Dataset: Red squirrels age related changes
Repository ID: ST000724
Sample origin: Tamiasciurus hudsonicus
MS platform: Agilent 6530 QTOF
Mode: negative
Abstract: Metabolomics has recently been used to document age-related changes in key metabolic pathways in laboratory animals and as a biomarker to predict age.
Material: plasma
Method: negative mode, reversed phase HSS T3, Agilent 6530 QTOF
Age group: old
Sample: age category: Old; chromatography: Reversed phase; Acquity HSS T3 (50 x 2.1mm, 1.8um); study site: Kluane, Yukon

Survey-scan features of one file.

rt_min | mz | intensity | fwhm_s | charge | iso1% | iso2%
22.89 | 644.410 | 7.9e3 | 3 | 1 | 52 | 25
22.89 | 651.534 | 7.8e3 | 4 | 1 | 50 | -
22.89 | 341.226 | 7.4e3 | 2 | - | - | -
22.89 | 688.437 | 7.2e3 | 4 | 1 | 57 | 32
22.89 | 341.303 | 6.0e3 | 3 | - | - | -
22.89 | 735.614 | 5.5e3 | 4 | 1 | 51 | -
22.89 | 419.352 | 5.2e3 | 3 | 1 | 29 | -
22.89 | 397.234 | 4.7e3 | 4 | 1 | 27 | -
22.89 | 811.677 | 4.2e3 | 3 | 1 | 62 | -
22.89 | 365.225 | 3.9e3 | 2 | - | - | -
22.89 | 722.448 | 3.9e3 | 4 | 1 | 49 | 41
22.89 | 794.509 | 3.8e3 | 4 | 1 | 63 | -
22.89 | 785.629 | 3.8e3 | 3 | - | - | -
22.89 | 863.553 | 3.4e3 | 7 | - | - | -
22.89 | 435.333 | 3.2e3 | 4 | - | - | -
22.89 | 385.188 | 3.1e3 | 5 | - | - | -
22.89 | 669.427 | 2.8e3 | 3 | - | - | -
22.89 | 432.142 | 2.4e3 | 3 | - | - | -
22.89 | 610.395 | 2.4e3 | 3 | - | - | -
22.89 | 483.299 | 2.3e3 | 5 | - | - | -
22.89 | 592.401 | 2.2e3 | 3 | - | - | -
22.89 | 363.208 | 2.2e3 | 3 | - | - | -
22.89 | 788.509 | 2.1e3 | 16 | - | - | -
22.89 | 478.203 | 2.0e3 | 5 | - | - | -
22.89 | 611.402 | 1.9e3 | 3 | - | - | -
22.89 | 668.411 | 1.9e3 | 3 | - | - | -
22.89 | 591.421 | 1.9e3 | 3 | - | - | -
22.89 | 713.438 | 1.8e3 | 5 | - | - | -
22.89 | 805.658 | 1.8e3 | 3 | - | - | -
22.89 | 785.482 | 1.8e3 | 9 | - | - | -
22.89 | 982.607 | 1.7e3 | 3 | - | - | -
22.89 | 827.620 | 1.6e3 | 3 | - | - | -
22.89 | 603.379 | 1.6e3 | 4 | - | - | -
22.89 | 155.072 | 1.6e3 | 2 | - | - | -
22.89 | 477.355 | 1.6e3 | 4 | - | - | -
22.89 | 676.426 | 1.5e3 | 4 | - | - | -
22.89 | 353.177 | 1.3e3 | 2 | - | - | -
22.89 | 970.614 | 1.3e3 | 3 | - | - | -
22.90 | 828.506 | 7.4e3 | 13 | 1 | 47 | -
22.90 | 525.379 | 3.9e3 | 5 | - | - | -
22.90 | 770.485 | 2.8e3 | 6 | 1 | 57 | -
22.90 | 921.733 | 2.1e3 | 4 | 1 | 86 | -
22.90 | 827.500 | 2.1e3 | 16 | - | - | -
22.90 | 733.455 | 2.0e3 | 5 | - | - | -
22.90 | 791.519 | 1.8e3 | 3 | - | - | -
22.90 | 800.480 | 1.7e3 | 3 | - | - | -
22.90 | 704.450 | 1.5e3 | 4 | - | - | -
22.90 | 726.428 | 1.3e3 | 5 | - | - | -
22.90 | 665.426 | 1.3e3 | 5 | - | - | -
22.90 | 853.529 | 1.3e3 | 5 | - | - | -
22.90 | 851.536 | 1.3e3 | 5 | - | - | -
22.91 | 405.169 | 3.0e3 | 5 | - | - | -
22.91 | 437.327 | 2.9e3 | 3 | - | - | -
22.91 | 701.472 | 2.8e3 | 5 | - | - | -
22.91 | 712.450 | 2.6e3 | 3 | - | - | -
22.91 | 599.367 | 2.6e3 | 4 | 1 | 49 | -
22.91 | 822.498 | 1.7e3 | 8 | - | - | -
22.91 | 321.191 | 1.6e3 | 4 | - | - | -
22.92 | 870.555 | 7.6e3 | 3 | 1 | 51 | -
22.92 | 407.316 | 6.5e3 | 4 | 1 | 29 | -
22.92 | 403.164 | 5.6e3 | 3 | - | - | -
22.92 | 607.390 | 4.7e3 | 5 | 1 | 53 | -
22.92 | 293.248 | 3.8e3 | 2 | - | - | -
22.92 | 736.443 | 3.1e3 | 9 | 1 | 53 | -
22.92 | 711.499 | 2.9e3 | 5 | - | - | -
22.92 | 855.522 | 1.8e3 | 10 | - | - | -
22.92 | 569.358 | 1.7e3 | 11 | - | - | -
22.92 | 966.551 | 1.6e3 | 3 | - | - | -
22.92 | 453.181 | 1.4e3 | 4 | - | - | -
22.92 | 792.534 | 7.3e3 | 5 | 1 | 54 | -
22.92 | 744.451 | 5.9e3 | 6 | 1 | 42 | -
22.92 | 948.578 | 4.7e3 | 3 | - | - | -
22.92 | 896.570 | 3.8e3 | 3 | - | - | -
22.92 | 920.579 | 3.7e3 | 5 | 1 | 60 | -
22.92 | 875.547 | 2.7e3 | 6 | - | - | -
22.92 | 940.543 | 2.3e3 | 11 | - | - | -
22.92 | 883.576 | 2.1e3 | 3 | - | - | -
22.92 | 393.139 | 1.7e3 | 3 | - | - | -
22.92 | 865.541 | 1.6e3 | 11 | - | - | -
22.92 | 526.382 | 1.6e3 | 4 | - | - | -
22.93 | 734.458 | 5.7e3 | 4 | - | - | -
22.93 | 898.545 | 4.3e3 | 18 | 1 | 50 | -
22.93 | 916.553 | 4.2e3 | 5 | 1 | 56 | -
22.93 | 892.576 | 3.9e3 | 5 | 1 | 50 | 57
22.93 | 908.558 | 2.7e3 | 12 | 1 | 53 | 61
22.93 | 904.562 | 2.6e3 | 4 | - | - | -
22.93 | 938.557 | 1.7e3 | 10 | 1 | 56 | -
22.93 | 889.551 | 1.7e3 | 21 | - | - | -
22.93 | 942.556 | 1.7e3 | 19 | - | - | -
22.94 | 559.470 | 2.8e3 | 2 | - | - | -
22.94 | 620.410 | 2.5e3 | 2 | - | - | -
22.95 | 849.532 | 2.4e3 | 13 | - | - | -
22.95 | 818.514 | 2.1e3 | 5 | - | - | -
22.95 | 869.534 | 1.7e3 | 11 | - | - | -
22.95 | 804.543 | 1.5e3 | 2 | - | - | -
22.95 | 800.489 | 1.4e3 | 3 | - | - | -
22.96 | 597.360 | 6.7e3 | 4 | 1 | 38 | -
22.96 | 134.892 | 3.9e3 | 4 | - | - | -
22.96 | 843.632 | 3.0e3 | 3 | - | - | -
22.96 | 721.462 | 2.8e3 | 3 | - | - | -
22.96 | 179.056 | 2.8e3 | 26 | - | - | -
22.96 | 811.493 | 2.8e3 | 12 | - | - | -
22.96 | 655.416 | 2.8e3 | 6 | - | - | -
22.96 | 688.457 | 2.7e3 | 5 | 1 | 61 | -
22.96 | 606.379 | 2.5e3 | 8 | - | - | -
22.96 | 605.378 | 2.4e3 | 4 | - | - | -
22.96 | 645.440 | 2.4e3 | 3 | - | - | -
22.96 | 715.449 | 2.3e3 | 3 | - | - | -
22.96 | 657.401 | 2.2e3 | 5 | 1 | 57 | -
22.96 | 136.888 | 1.9e3 | 6 | - | - | -
22.96 | 398.159 | 1.7e3 | 3 | - | - | -
22.96 | 379.177 | 1.7e3 | 4 | - | - | -
22.96 | 313.170 | 1.6e3 | 5 | - | - | -
22.96 | 397.212 | 1.6e3 | 5 | - | - | -
22.96 | 970.679 | 1.5e3 | 3 | - | - | -
22.96 | 447.350 | 1.3e3 | 3 | - | - | -
22.96 | 474.365 | 1.3e3 | 3 | - | - | -
22.96 | 588.368 | 1.3e3 | 5 | - | - | -
22.97 | 889.724 | 7.5e3 | 3 | 1 | 61 | 24
22.97 | 468.183 | 6.0e3 | 7 | 1 | 36 | 12
22.97 | 337.152 | 5.1e3 | 8 | 1 | 21 | -
22.97 | 831.522 | 5.0e3 | 16 | - | - | -
22.97 | 595.345 | 5.0e3 | 4 | - | - | -
22.97 | 887.557 | 4.9e3 | 36 | - | - | -
22.97 | 444.174 | 4.7e3 | 3 | - | - | -
22.97 | 355.265 | 4.3e3 | 3 | - | - | -
22.97 | 994.723 | 4.0e3 | 4 | 1 | 69 | 44
22.97 | 883.707 | 3.9e3 | 2 | 1 | 61 | -
22.97 | 613.522 | 3.6e3 | 3 | 1 | 53 | 61
22.97 | 662.427 | 3.6e3 | 4 | - | - | -
22.97 | 461.315 | 3.6e3 | 4 | 1 | 35 | 21
22.97 | 951.691 | 3.1e3 | 5 | - | - | -
22.97 | 438.140 | 3.1e3 | 2 | - | - | -
22.97 | 644.438 | 3.1e3 | 3 | - | - | -
22.97 | 444.089 | 2.9e3 | 2 | - | - | -
22.97 | 458.157 | 2.9e3 | 3 | - | - | -
22.97 | 710.465 | 2.8e3 | 4 | - | - | -
22.97 | 676.459 | 2.8e3 | 5 | 1 | 69 | -
22.97 | 680.434 | 2.8e3 | 3 | - | - | -
22.97 | 957.709 | 2.6e3 | 3 | - | - | -
22.97 | 407.194 | 2.6e3 | 4 | - | - | -
22.97 | 684.423 | 2.5e3 | 4 | - | - | -
22.97 | 643.445 | 2.5e3 | 3 | - | - | -
22.97 | 940.677 | 2.4e3 | 4 | 1 | 80 | 45
22.97 | 305.180 | 2.4e3 | 7 | - | - | -
22.97 | 403.304 | 2.4e3 | 2 | - | - | -
22.97 | 134.864 | 2.3e3 | 17 | - | - | -
22.97 | 446.172 | 2.2e3 | 2 | - | - | -
22.97 | 958.701 | 2.0e3 | 4 | - | - | -
22.97 | 215.032 | 1.9e3 | 4 | - | - | -
22.97 | 417.329 | 1.9e3 | 4 | - | - | -
22.97 | 656.408 | 1.7e3 | 5 | - | - | -
22.97 | 153.868 | 1.5e3 | 2 | - | - | -
22.97 | 931.690 | 1.4e3 | 2 | - | - | -
22.97 | 682.424 | 1.4e3 | 5 | 1 | 66 | -
22.97 | 435.185 | 1.4e3 | 3 | - | - | -
22.97 | 998.687 | 1.4e3 | 3 | - | - | -
22.97 | 695.440 | 1.3e3 | 9 | - | - | -
22.97 | 460.153 | 1.3e3 | 2 | - | - | -
22.97 | 714.463 | 1.3e3 | 10 | - | - | -
22.97 | 774.509 | 1.3e3 | 5 | 1 | 67 | -
22.97 | 754.439 | 1.3e3 | 4 | - | - | -
22.97 | 768.481 | 4.4e3 | 7 | 1 | 53 | -
22.97 | 748.456 | 3.9e3 | 6 | 1 | 51 | 53
22.97 | 826.497 | 3.8e3 | 14 | - | - | -
22.97 | 790.521 | 2.4e3 | 3 | - | - | -
22.97 | 727.608 | 2.4e3 | 4 | 1 | 64 | -
22.97 | 639.556 | 2.2e3 | 2 | - | - | -
22.97 | 394.284 | 2.0e3 | 2 | - | - | -
22.97 | 791.511 | 1.9e3 | 5 | - | - | -
22.97 | 762.476 | 1.6e3 | 13 | - | - | -
22.97 | 452.208 | 1.4e3 | 5 | - | - | -
22.97 | 225.061 | 1.3e3 | 34 | - | - | -
22.97 | 713.460 | 1.3e3 | 4 | - | - | -
22.98 | 755.523 | 4.9e3 | 3 | - | - | -
22.98 | 832.638 | 2.9e3 | 2 | 1 | 65 | -
22.99 | 836.528 | 3.6e3 | 5 | 1 | 45 | -
22.99 | 411.203 | 3.3e3 | 4 | - | - | -
22.99 | 508.340 | 2.2e3 | 3 | - | - | -
22.99 | 396.198 | 2.2e3 | 6 | - | - | -
22.99 | 871.533 | 1.5e3 | 3 | - | - | -
23.00 | 818.529 | 2.2e3 | 13 | - | - | -
23.00 | 586.364 | 2.0e3 | 3 | - | - | -
23.01 | 776.536 | 2.6e3 | 3 | - | - | -
23.01 | 421.149 | 1.8e3 | 6 | - | - | -
23.01 | 485.211 | 1.7e3 | 6 | - | - | -
23.01 | 399.251 | 1.6e3 | 2 | - | - | -
23.01 | 855.532 | 1.5e3 | 4 | - | - | -
23.02 | 429.181 | 6.1e3 | 5 | 1 | 29 | 50
23.02 | 531.346 | 5.7e3 | 3 | 1 | 30 | 34
23.02 | 758.463 | 5.0e3 | 6 | 1 | 49 | -
23.02 | 712.457 | 3.1e3 | 6 | - | - | -
23.02 | 894.559 | 3.0e3 | 5 | 1 | 49 | 60
23.02 | 924.545 | 2.7e3 | 14 | 1 | 64 | -
23.02 | 842.524 | 2.7e3 | 7 | 1 | 49 | -
23.02 | 419.153 | 2.1e3 | 6 | - | - | -
23.02 | 541.371 | 1.7e3 | 3 | - | - | -
23.02 | 469.190 | 1.6e3 | 3 | - | - | -
23.02 | 423.348 | 1.6e3 | 6 | - | - | -
23.02 | 904.581 | 6.6e3 | 7 | 1 | 46 | 49
